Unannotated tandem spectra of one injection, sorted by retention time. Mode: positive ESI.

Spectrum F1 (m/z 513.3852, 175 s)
-----
(59.064 0.041)
(89.061 0.048)
(133.085 0.072)
(177.113 0.054)
(199.122 0.019)
(221.135 0.028)
(243.148 0.020)
(309.198 0.017)
(321.210 0.027)
(327.208 0.027)
(363.789 0.017)
(379.167 0.067)
(384.233 0.021)
(395.254 0.028)
(452.252 0.039)
(453.160 0.018)
(453.206 0.175)
(453.309 0.046)
(455.274 0.025)
(459.278 0.020)
(477.242 0.064)
(495.450 0.021)
(496.232 0.029)
(496.361 0.025)
(503.303 0.025)
(504.871 0.384)
(505.376 0.058)
(513.385 1.000)
-----

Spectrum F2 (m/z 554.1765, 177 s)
-----
(207.033 0.057)
(223.062 0.240)
(267.000 0.170)
(281.052 0.183)
(297.080 0.050)
(341.023 0.028)
(355.070 0.657)
(371.101 1.000)
(429.090 0.029)
(445.121 0.037)
(519.134 0.058)
(537.149 0.080)
(537.437 0.093)
(554.178 0.318)
-----

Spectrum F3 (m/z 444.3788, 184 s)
-----
(59.062 0.238)
(102.124 0.005)
(121.102 0.006)
(173.135 0.010)
(310.215 0.059)
(395.327 0.021)
(409.311 0.011)
(409.370 0.043)
(427.307 0.016)
(427.325 0.008)
(427.379 0.011)
(427.407 0.005)
(444.379 1.000)
-----

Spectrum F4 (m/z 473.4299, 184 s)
-----
(59.062 0.029)
(59.070 0.015)
(67.058 0.042)
(88.074 0.126)
(88.113 0.664)
(301.147 0.111)
(313.168 0.045)
(413.255 0.130)
(413.280 0.208)
(415.277 0.078)
(455.352 0.109)
(473.426 1.000)
-----

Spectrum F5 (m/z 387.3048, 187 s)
-----
(59.061 0.045)
(131.076 0.023)
(149.073 0.070)
(158.097 0.019)
(171.110 0.018)
(172.113 0.023)
(184.110 0.031)
(199.134 0.035)
(214.158 0.763)
(239.239 0.037)
(268.271 0.015)
(301.138 0.028)
(310.273 0.144)
(327.081 0.099)
(327.214 0.037)
(369.265 0.016)
(369.293 0.017)
(370.125 0.016)
(370.235 0.018)
(370.342 0.023)
(387.300 1.000)
-----

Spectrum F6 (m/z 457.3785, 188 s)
-----
(59.062 0.380)
(71.059 0.014)
(88.114 0.058)
(155.033 0.041)
(169.100 0.014)
(180.980 0.121)
(209.113 0.024)
(256.974 0.035)
(301.145 0.067)
(323.223 0.161)
(359.952 0.021)
(397.221 0.022)
(397.290 0.272)
(399.311 0.044)
(399.333 0.044)
(421.415 0.045)
(422.381 0.113)
(423.248 0.159)
(439.287 0.023)
(440.201 0.023)
(440.222 0.023)
(440.299 0.081)
(457.374 1.000)
-----

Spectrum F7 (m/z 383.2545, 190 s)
-----
(157.100 0.015)
(301.137 0.195)
(323.223 0.642)
(324.209 0.013)
(324.232 0.023)
(341.236 0.015)
(365.320 0.045)
(383.252 1.000)
-----

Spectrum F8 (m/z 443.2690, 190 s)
-----
(309.208 1.000)
(323.225 0.635)
(341.236 0.050)
(365.242 0.030)
(383.244 0.270)
(443.269 0.854)
-----

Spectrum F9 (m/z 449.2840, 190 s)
-----
(59.062 0.175)
(104.993 0.073)
(315.229 0.047)
(367.279 1.000)
(389.232 0.083)
(389.258 0.092)
(389.276 0.100)
(449.280 0.438)
-----

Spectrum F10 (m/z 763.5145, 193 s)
-----
(184.073 0.005)
(309.209 0.117)
(365.236 0.007)
(383.247 0.062)
(401.256 0.066)
(419.224 0.055)
(475.294 0.019)
(635.491 0.103)
(653.502 0.147)
(690.448 0.015)
(690.477 0.008)
(727.539 0.237)
(763.514 1.000)
-----

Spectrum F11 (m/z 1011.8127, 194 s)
-----
(309.210 0.027)
(635.489 0.022)
(653.504 0.022)
(667.518 0.666)
(727.538 0.102)
(1011.813 1.000)
-----

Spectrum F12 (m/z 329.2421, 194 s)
-----
(57.070 0.011)
(69.075 0.010)
(98.985 0.113)
(123.113 0.010)
(174.991 0.055)
(176.977 0.012)
(176.998 0.012)
(228.112 0.013)
(251.000 0.058)
(252.992 0.078)
(255.257 0.014)
(311.239 0.010)
(312.291 0.008)
(312.303 0.016)
(312.318 0.049)
(329.244 1.000)
-----

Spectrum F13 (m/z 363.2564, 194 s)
-----
(57.072 0.029)
(71.087 0.024)
(95.086 0.023)
(253.253 0.053)
(254.257 0.227)
(272.267 0.053)
(327.288 0.043)
(328.293 1.000)
(346.304 0.618)
-----

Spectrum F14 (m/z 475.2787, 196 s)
-----
(59.062 0.034)
(148.994 0.042)
(179.096 0.006)
(181.951 0.032)
(251.040 0.019)
(295.197 0.029)
(300.259 0.005)
(306.123 0.010)
(307.124 0.010)
(317.118 0.022)
(327.288 0.050)
(363.165 0.014)
(363.194 0.029)
(415.260 0.024)
(419.236 0.020)
(434.203 0.048)
(434.239 0.009)
(440.348 0.017)
(458.270 0.009)
(458.327 0.022)
(473.768 0.027)
(475.278 1.000)
-----

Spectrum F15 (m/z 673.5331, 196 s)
-----
(329.150 0.032)
(329.242 1.000)
(335.350 0.027)
(367.282 0.155)
(389.265 0.036)
(399.254 0.027)
(400.243 0.028)
(484.359 0.040)
(548.016 0.020)
(560.080 0.028)
(578.074 0.021)
(638.470 0.106)
(656.506 0.021)
(673.527 0.929)
-----

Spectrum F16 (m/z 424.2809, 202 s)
-----
(100.114 0.263)
(237.150 1.000)
(239.154 0.097)
(266.150 0.360)
(301.144 0.036)
(308.275 0.074)
(308.296 0.363)
(323.232 1.000)
(335.346 0.231)
(351.340 0.157)
(353.350 0.158)
(383.257 0.590)
(406.415 0.958)
(407.292 0.127)
-----

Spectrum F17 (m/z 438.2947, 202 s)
-----
(112.999 0.074)
(169.025 0.552)
(253.257 0.021)
(378.128 0.049)
(397.293 0.067)
(421.270 1.000)
(421.341 0.027)
-----

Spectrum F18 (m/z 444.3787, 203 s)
-----
(59.062 0.277)
(88.115 0.012)
(105.034 0.014)
(139.114 0.008)
(185.117 0.058)
(203.137 0.009)
(211.081 0.015)
(212.094 0.060)
(234.182 0.025)
(297.239 0.010)
(309.205 0.011)
(310.208 0.031)
(311.300 0.022)
(315.247 0.018)
(318.116 0.008)
(323.227 0.009)
(324.232 0.052)
(341.267 0.009)
(384.258 0.041)
(395.315 0.028)
(400.175 0.016)
(409.332 0.010)
(409.362 0.008)
(426.441 0.010)
(427.347 0.013)
(427.381 0.101)
(444.380 1.000)
-----

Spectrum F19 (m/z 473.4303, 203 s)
-----
(59.062 0.063)
(88.113 0.377)
(175.141 0.025)
(195.065 0.020)
(301.151 0.028)
(413.266 1.000)
(414.276 0.106)
(415.269 0.033)
(415.280 0.069)
(415.298 0.029)
(438.359 0.020)
(455.335 0.021)
(456.352 0.034)
-----

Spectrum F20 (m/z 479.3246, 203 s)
-----
(59.063 0.142)
(88.078 0.030)
(88.113 1.000)
(89.116 0.221)
(253.265 0.023)
(254.259 0.025)
(254.275 0.026)
(338.283 0.021)
(479.330 0.596)
-----

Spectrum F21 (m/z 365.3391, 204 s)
-----
(59.062 0.009)
(88.112 0.012)
(149.024 0.006)
(157.100 0.006)
(157.105 0.006)
(279.166 0.009)
(305.238 0.012)
(320.294 0.060)
(333.271 0.008)
(365.338 1.000)
-----

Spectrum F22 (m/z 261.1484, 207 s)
-----
(98.976 1.000)
(99.979 0.269)
(100.056 0.110)
(140.003 0.303)
(141.004 0.434)
(142.090 0.131)
(158.994 0.046)
(159.037 0.484)
(160.002 0.406)
(160.036 0.139)
(178.095 0.049)
(200.027 0.103)
(201.062 0.467)
(220.018 0.163)
(220.082 0.217)
(226.137 0.137)
(244.123 0.799)
-----

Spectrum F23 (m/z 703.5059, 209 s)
-----
(59.062 0.016)
(89.062 0.026)
(133.086 0.046)
(177.107 0.023)
(184.073 0.042)
(199.119 0.019)
(309.191 0.006)
(313.166 0.012)
(391.288 0.013)
(414.271 0.007)
(562.459 0.057)
(643.214 0.026)
(686.427 0.009)
(694.992 0.212)
(703.507 1.000)
-----

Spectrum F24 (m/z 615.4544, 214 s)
-----
(89.060 0.017)
(133.085 0.031)
(177.112 0.021)
(221.135 0.015)
(265.165 0.010)
(336.128 0.005)
(341.340 0.017)
(353.210 0.005)
(385.371 0.010)
(413.269 0.008)
(459.998 0.005)
(472.286 0.007)
(480.800 0.014)
(547.336 0.007)
(598.423 0.010)
(598.460 0.005)
(606.941 0.135)
(607.446 0.012)
(613.493 0.014)
(615.454 1.000)
-----

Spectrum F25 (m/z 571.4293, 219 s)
-----
(57.071 0.008)
(87.044 0.008)
(89.059 0.034)
(117.090 0.012)
(131.070 0.008)
(133.085 0.058)
(177.111 0.049)
(221.134 0.020)
(265.164 0.013)
(293.201 0.017)
(301.133 0.015)
(309.187 0.012)
(341.333 0.008)
(341.344 0.017)
(355.790 0.012)
(385.363 0.026)
(399.828 0.007)
(413.263 0.064)
(428.258 0.014)
(428.285 0.008)
(436.771 0.019)
(554.297 0.008)
(554.398 0.015)
(562.917 0.246)
(563.415 0.067)
(564.363 0.013)
(569.610 0.015)
(571.428 1.000)
-----

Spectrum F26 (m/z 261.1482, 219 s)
-----
(98.976 1.000)
(139.999 0.357)
(141.006 0.627)
(158.988 0.380)
(159.033 0.357)
(160.044 0.239)
(165.126 0.097)
(178.109 0.252)
(201.065 0.053)
-----

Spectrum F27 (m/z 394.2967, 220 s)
-----
(71.086 0.007)
(85.060 0.007)
(88.117 0.010)
(113.059 0.006)
(116.141 0.037)
(121.097 0.006)
(149.022 0.104)
(149.042 0.009)
(150.026 0.114)
(151.026 0.142)
(151.100 0.010)
(152.032 0.035)
(167.037 0.010)
(168.036 0.016)
(168.041 0.030)
(169.040 0.017)
(170.042 0.020)
(195.119 0.011)
(195.130 0.025)
(217.107 0.015)
(263.161 0.013)
(281.158 0.013)
(282.166 0.052)
(293.182 0.033)
(376.187 0.010)
(377.253 0.045)
(377.342 0.045)
(394.300 1.000)
-----

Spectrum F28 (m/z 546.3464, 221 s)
-----
(91.050 0.054)
(119.049 0.039)
(135.076 0.024)
(137.059 1.000)
(217.015 0.399)
(217.040 0.023)
(291.236 0.026)
(511.396 0.104)
(511.452 0.046)
(527.736 0.035)
(529.302 0.157)
(529.331 0.138)
(529.373 0.141)
(529.422 0.047)
-----

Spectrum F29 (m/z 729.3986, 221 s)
-----
(59.062 0.032)
(221.145 0.007)
(338.360 0.009)
(391.295 0.014)
(669.206 0.012)
(712.555 0.019)
(712.597 0.019)
(729.399 1.000)
-----

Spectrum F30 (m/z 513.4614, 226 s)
-----
(59.062 0.174)
(60.048 0.008)
(85.106 0.007)
(88.111 0.007)
(89.065 0.007)
(195.075 0.007)
(240.230 0.008)
(293.246 0.013)
(297.225 0.013)
(337.323 0.009)
(365.178 0.015)
(367.347 0.015)
(380.350 0.038)
(409.165 0.005)
(409.270 0.015)
(424.385 0.010)
(431.254 0.026)
(451.217 0.011)
(453.198 0.083)
(477.266 0.017)
(478.397 0.028)
(495.305 0.017)
(496.247 0.006)
(496.376 0.081)
(504.874 0.017)
(513.460 1.000)
-----

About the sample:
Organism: Aedes albopictus
Study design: Aedes albopictus were reared under short-day (diapause-inducing) or long-day (diapause-averting) photoperiod. Eggs were snap-frozen 11 days after oviposition. The study compares metabolomic and lipidomic profiles of diapausing and non-diapausing eggs.
Sample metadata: material: eggs; treatment: short day photoperiod (8h light:16h dark), diapause; method: QTOF positive mode; time: 11 days post-oviposition
Data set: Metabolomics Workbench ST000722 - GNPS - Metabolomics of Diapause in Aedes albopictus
